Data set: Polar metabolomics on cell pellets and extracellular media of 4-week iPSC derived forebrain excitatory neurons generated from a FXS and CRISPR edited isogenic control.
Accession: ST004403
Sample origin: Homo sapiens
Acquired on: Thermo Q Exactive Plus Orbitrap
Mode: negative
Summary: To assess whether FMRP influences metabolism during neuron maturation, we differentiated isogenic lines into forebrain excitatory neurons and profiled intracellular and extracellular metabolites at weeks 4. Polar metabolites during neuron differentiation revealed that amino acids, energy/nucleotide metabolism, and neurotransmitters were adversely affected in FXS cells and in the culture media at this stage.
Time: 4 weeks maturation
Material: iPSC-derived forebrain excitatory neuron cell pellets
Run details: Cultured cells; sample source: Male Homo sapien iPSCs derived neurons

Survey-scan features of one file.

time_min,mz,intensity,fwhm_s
9.65,174.066,1.0e5,10
9.68,312.978,2.0e5,16
9.71,560.141,3.2e5,16
9.73,96.976,1.4e5,16
9.75,152.985,2.8e5,17
9.75,114.018,1.4e5,19
9.75,151.050,1.2e5,17
9.77,120.056,7.7e5,6
9.77,118.040,7.7e5,6
9.77,134.035,7.7e5,6
9.77,130.040,7.6e5,6
9.77,136.051,7.4e5,6
9.77,121.051,7.2e5,6
9.77,163.062,7.1e5,6
9.77,171.067,6.9e5,6
9.77,92.024,6.9e5,6
9.77,157.051,6.7e5,6
9.77,105.045,6.5e5,7
9.77,133.051,5.8e5,6
9.77,159.067,5.6e5,6
9.77,98.023,5.5e5,52
9.77,123.055,5.5e5,17
9.77,175.062,5.1e5,6
9.77,90.008,5.0e5,6
9.77,150.066,5.0e5,7
9.77,186.078,4.5e5,6
9.77,147.067,4.2e5,6
9.77,124.050,4.0e5,7
9.77,108.019,3.7e5,6
9.77,162.066,3.7e5,6
9.77,110.035,3.6e5,7
9.77,189.077,3.6e5,6
9.77,202.073,3.3e5,6
9.77,172.062,3.2e5,6
9.77,93.008,3.1e5,6
9.77,144.056,3.1e5,6
9.77,149.046,3.1e5,6
9.77,160.051,3.0e5,6
9.77,173.046,3.0e5,6
9.77,187.062,3.0e5,6
